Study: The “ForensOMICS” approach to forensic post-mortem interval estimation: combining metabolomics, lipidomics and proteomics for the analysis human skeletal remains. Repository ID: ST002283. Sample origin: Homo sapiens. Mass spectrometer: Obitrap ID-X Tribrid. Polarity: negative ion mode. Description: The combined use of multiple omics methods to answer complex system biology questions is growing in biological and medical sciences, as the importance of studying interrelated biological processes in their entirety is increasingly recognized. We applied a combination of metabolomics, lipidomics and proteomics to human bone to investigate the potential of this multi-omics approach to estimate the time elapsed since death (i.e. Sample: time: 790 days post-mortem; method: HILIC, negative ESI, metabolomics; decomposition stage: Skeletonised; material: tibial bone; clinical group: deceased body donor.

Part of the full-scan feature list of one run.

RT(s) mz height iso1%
126 841.471 6.2e4 44
126 827.608 5.5e4 -
126 526.355 5.0e4 -
126 452.223 4.8e4 -
126 777.465 4.7e4 -
126 1005.721 4.3e4 72
126 1143.732 4.3e4 -
126 478.360 3.2e4 -
126 573.346 3.1e4 -
126 1173.745 3.1e4 -
126 510.305 2.9e4 -
126 379.241 2.8e4 -
126 825.467 1.2e5 -
126 637.370 9.4e4 38
126 419.205 6.4e4 -
126 441.188 5.9e4 -
126 758.451 5.8e4 66
126 819.449 5.3e4 -
126 1027.712 5.2e4 77
126 557.350 5.1e4 -
126 937.736 4.8e4 -
126 397.234 4.7e4 -
126 406.256 4.4e4 -
126 384.177 4.4e4 -
126 747.451 4.2e4 -
126 1073.711 4.2e4 -
126 541.377 3.9e4 -
126 838.477 3.8e4 -
126 812.526 3.3e4 -
126 507.330 3.1e4 -
126 1118.762 2.9e4 -
126 1153.669 2.4e4 -
126 389.289 2.2e4 -
127 773.454 9.0e4 -
127 763.435 8.9e4 57
127 504.223 8.7e4 -
127 673.578 8.2e4 -
127 430.167 7.7e4 30
127 889.474 6.6e4 61
127 359.213 6.4e4 -
127 417.284 5.8e4 -
127 509.331 5.7e4 -
127 675.557 5.6e4 52
127 634.535 5.2e4 -
127 1085.682 5.2e4 -
127 381.169 4.3e4 -
127 590.338 4.0e4 -
127 724.469 3.9e4 -
127 703.444 3.9e4 -
127 853.466 3.6e4 -
127 757.427 3.4e4 -
127 498.206 3.3e4 -
127 423.265 3.1e4 -
127 493.307 3.0e4 -
127 483.367 2.7e4 -
127 749.444 2.6e4 -
128 794.537 1.1e5 -
128 893.508 1.0e5 53
128 487.195 5.3e4 -
128 433.294 5.0e4 -
128 913.660 4.6e4 -
128 847.503 3.9e4 -
128 557.262 3.5e4 -
128 747.621 1.1e5 -
128 477.357 7.4e4 -
128 704.421 7.3e4 -
128 817.492 6.2e4 -
128 784.508 5.8e4 52
128 659.528 4.1e4 -
128 811.525 4.0e4 -
128 482.355 3.5e4 -
128 585.508 3.4e4 -
128 608.290 3.1e4 -
128 687.325 2.7e4 -
128 625.540 2.4e4 -
128 399.346 2.2e4 -
129 596.466 1.1e5 42
129 705.439 6.3e4 57
129 594.449 4.2e4 55
129 713.473 4.1e4 -
129 449.326 3.7e4 -
129 1117.757 3.1e4 -
129 616.985 1.0e5 14
129 899.410 2.8e4 -
129 525.150 2.8e4 -
129 383.184 2.3e4 -
130 481.352 1.0e5 -
130 509.176 7.0e4 43
130 565.190 6.9e4 -
130 651.472 6.0e4 -
130 697.428 5.8e4 -
130 662.990 5.6e4 -
130 707.181 5.1e4 -
130 479.282 4.2e4 -
130 935.261 3.4e4 -
130 433.101 3.2e4 -
130 387.096 3.2e4 -
130 828.450 2.2e4 -
131 639.194 8.3e4 -
131 355.284 6.9e4 -
131 415.316 6.4e4 -
131 633.177 6.4e4 -
131 577.163 5.5e4 -
131 659.115 4.8e4 58
131 649.011 3.8e4 -
131 775.168 3.5e4 -
131 723.155 3.4e4 -
131 645.151 3.1e4 -
131 701.164 3.1e4 -
131 879.528 2.9e4 -
131 561.178 2.7e4 -
131 713.136 2.4e4 -
131 723.466 8.2e4 -
131 465.320 7.0e4 33
131 456.183 4.6e4 -
131 583.117 4.5e4 35
131 714.471 2.6e4 -
131 629.165 2.6e4 -
131 697.991 2.4e4 -
131 827.447 2.4e4 -
131 791.142 2.3e4 -
131 769.151 2.2e4 -
132 359.196 3.8e4 -
132 352.284 3.2e4 -
132 416.336 2.9e4 -
132 669.398 2.3e4 -
132 447.310 9.1e4 28
132 375.165 3.2e4 -
133 395.242 3.7e4 -
133 377.300 2.4e4 -
134 536.882 5.0e4 -
134 357.299 3.2e4 -
134 468.895 5.8e4 -
134 604.869 3.5e4 -
134 463.305 2.8e4 -
134 746.800 2.3e4 -
135 715.002 8.5e4 -
135 394.294 9.4e4 33
135 412.121 5.5e4 -
135 430.352 3.5e4 -
135 521.385 2.6e4 -
136 730.998 7.5e4 32
136 666.982 3.0e4 -
136 421.297 8.1e4 -
136 680.438 4.2e4 37
136 475.342 3.0e4 -
136 718.436 2.8e4 -
137 445.258 8.1e4 -
137 509.333 4.7e4 -
137 537.414 4.6e4 32
137 773.445 2.9e4 -
137 441.357 2.4e4 -
137 725.425 2.3e4 -
137 479.336 2.2e4 -
138 460.305 9.0e4 32
138 668.384 6.8e4 -
138 497.271 3.1e4 -
138 598.852 2.7e4 -
138 463.342 2.3e4 -
139 462.878 2.7e4 -
139 366.299 2.3e4 -
139 370.294 4.1e4 -
139 458.198 3.6e4 -
139 455.314 2.7e4 38
139 432.367 2.6e4 -
139 368.315 2.4e4 -
140 508.120 4.1e4 -
140 491.341 2.6e4 -
140 780.995 2.3e4 -
141 477.360 1.0e5 26
141 507.119 6.4e4 -
141 605.440 6.1e4 35
141 517.298 4.0e4 -
141 361.212 4.0e4 -
141 531.370 3.8e4 -
141 400.907 3.6e4 -
141 535.383 3.4e4 -
141 542.839 2.8e4 -
141 433.330 2.5e4 -
141 491.248 2.5e4 -
141 370.258 2.4e4 -
141 497.091 3.0e4 -
141 353.304 2.7e4 -
141 649.414 2.2e4 -
142 525.323 3.3e4 -
142 529.279 2.8e4 -
142 487.305 2.7e4 -
142 530.865 2.4e4 -
142 441.279 2.3e4 -
142 391.250 6.8e4 29
142 380.315 4.0e4 -
143 445.220 2.8e4 -
144 559.344 8.6e4 -
144 669.456 6.6e4 43
144 394.331 4.2e4 -
144 457.315 4.0e4 -
144 718.415 8.9e4 57
144 540.329 4.1e4 -
144 684.338 3.7e4 -
144 769.411 3.1e4 -
145 657.136 3.2e4 49
145 733.134 2.9e4 73
145 619.404 4.2e4 -
145 506.332 4.0e4 -
145 815.401 3.4e4 66
145 740.435 2.5e4 -
146 547.360 5.0e4 45
146 811.646 2.6e4 -
146 668.796 2.3e4 -
146 379.320 7.9e4 -
146 615.347 2.7e4 -
146 572.851 2.7e4 -
146 605.334 2.6e4 -
147 443.347 4.4e4 -
148 530.368 7.2e4 -
148 803.422 5.6e4 -
148 773.375 3.8e4 -
148 452.276 3.1e4 -
148 383.145 2.7e4 -
148 478.292 2.6e4 -
148 453.356 8.9e4 35
148 576.428 6.3e4 36
148 683.421 6.3e4 50
148 706.436 5.3e4 34
148 452.311 4.2e4 -
148 439.352 3.8e4 38
148 566.344 3.6e4 -
148 495.066 3.5e4 -
148 727.387 3.4e4 -
148 757.432 3.4e4 -
148 422.111 3.0e4 -
148 644.380 3.0e4 -
148 799.002 2.5e4 -
148 556.879 2.4e4 -
148 383.315 2.3e4 -
149 495.181 6.4e4 33
149 635.506 4.5e4 -
149 459.204 3.9e4 -
149 731.329 3.7e4 57
149 439.304 3.6e4 -
149 643.439 3.5e4 38
149 544.220 3.3e4 47
149 567.348 2.7e4 -
149 471.330 2.5e4 -
149 564.342 2.3e4 -
149 441.193 8.2e4 29
149 573.196 7.2e4 40
149 353.141 7.2e4 26
149 619.186 5.6e4 46
149 805.621 5.4e4 -
149 522.200 4.2e4 34
149 355.320 3.7e4 -
149 804.425 2.9e4 -
149 699.387 2.6e4 -
149 774.375 2.3e4 -
149 749.591 2.3e4 -
149 687.431 2.2e4 -
150 772.374 7.0e4 -
150 589.445 6.1e4 42
150 727.422 5.3e4 51
150 709.450 4.8e4 56
150 730.327 4.1e4 58
150 390.284 3.1e4 37
150 781.456 2.5e4 -
151 773.412 9.4e4 55
151 422.326 5.2e4 28
151 485.346 3.5e4 41
151 613.430 2.4e4 -
151 585.490 3.0e4 -
151 464.834 2.9e4 -
152 651.405 6.3e4 31
152 576.861 3.0e4 -
152 650.410 5.9e4 -
152 637.502 5.2e4 -
152 553.034 4.4e4 42
152 467.372 3.2e4 -
152 409.291 2.6e4 -
152 612.390 2.6e4 -
152 661.502 2.3e4 -
153 676.425 8.9e4 28
153 642.376 4.7e4 -
153 698.444 3.0e4 -
153 387.285 3.8e4 -
153 848.998 2.6e4 -
153 464.282 2.5e4 -
153 462.299 2.3e4 -
154 379.156 6.0e4 28
154 524.334 5.6e4 27
154 406.344 4.2e4 -
155 542.352 4.6e4 -
155 650.607 4.1e4 -
155 697.408 3.5e4 55
155 552.348 3.3e4 -
155 1115.032 2.9e4 -
155 559.471 2.8e4 -
155 525.363 2.7e4 -
155 612.511 2.4e4 -
155 762.266 2.3e4 -
155 499.362 7.2e4 30
155 440.887 3.3e4 -
155 484.360 2.6e4 -
155 530.349 2.4e4 -
155 655.361 2.3e4 -
156 381.335 1.1e5 25
156 437.232 3.5e4 -
156 506.289 2.9e4 -
156 549.417 2.6e4 50
156 601.375 2.5e4 -
156 639.518 2.5e4 -
156 531.328 6.6e4 46
156 362.245 5.6e4 32
156 552.461 3.5e4 37
156 355.284 3.5e4 -
156 573.107 3.4e4 -
156 379.320 3.4e4 -
156 469.294 2.3e4 -
157 419.351 9.4e4 33
157 648.392 6.8e4 -
157 795.614 5.4e4 55
157 526.349 5.1e4 -
157 353.182 4.7e4 20
157 433.330 4.7e4 -
157 511.308 4.7e4 -
157 708.470 4.1e4 52
157 647.426 4.0e4 58
157 362.290 3.5e4 -
157 551.373 3.5e4 -
157 436.281 3.3e4 -
157 762.477 3.3e4 44
157 572.110 2.9e4 -
158 389.264 5.8e4 31
158 571.109 4.8e4 -
158 525.377 2.7e4 -
158 416.299 2.3e4 -
158 697.391 9.9e4 34
158 491.340 5.0e4 -
158 485.067 3.1e4 -
159 386.289 6.1e4 -
159 977.686 2.3e4 -
159 485.289 8.2e4 38
159 502.279 2.6e4 -
159 376.260 2.5e4 -
159 448.848 2.5e4 -
161 560.347 3.6e4 -
161 713.401 2.4e4 -
161 609.471 7.8e4 43
161 663.518 4.7e4 49
161 830.463 2.4e4 -
162 508.874 3.1e4 -
162 552.366 3.1e4 -
162 352.263 3.7e4 29
162 431.315 3.4e4 -
162 718.853 2.7e4 -
162 731.154 2.7e4 -
162 832.944 2.3e4 -
163 418.131 2.8e4 -
163 446.261 2.2e4 -
164 401.924 2.7e4 -
164 646.854 2.4e4 -
164 609.375 1.2e5 39
164 650.866 4.6e4 -
165 392.255 4.0e4 -
165 419.275 3.3e4 -
165 456.251 2.4e4 -
165 596.495 4.1e4 -
165 724.809 3.3e4 -
165 667.372 3.0e4 -
165 697.408 2.5e4 -
165 380.861 2.4e4 -
165 489.285 2.4e4 -
165 469.911 2.4e4 -
167 488.321 3.2e4 -
167 486.949 3.1e4 -
167 416.282 1.0e5 -
167 521.081 7.0e4 55
167 484.952 5.2e4 89
167 473.305 4.6e4 39
167 1067.013 3.9e4 -
167 518.913 3.5e4 -
167 370.159 2.7e4 -
167 456.342 2.5e4 -
167 395.242 2.5e4 -
168 553.394 5.9e4 -
168 988.985 5.1e4 -
168 403.321 4.8e4 33
168 659.545 3.4e4 -
168 625.448 3.2e4 -
168 450.991 3.0e4 -
168 364.261 2.8e4 -
168 604.869 2.5e4 -
168 641.374 1.1e5 46
168 482.331 1.1e5 -
168 873.512 9.6e4 37
168 875.527 9.4e4 53
168 595.492 9.1e4 -
168 648.368 9.0e4 -
168 402.284 8.5e4 -
168 772.483 8.5e4 60
168 722.486 8.5e4 34
168 422.111 8.3e4 -
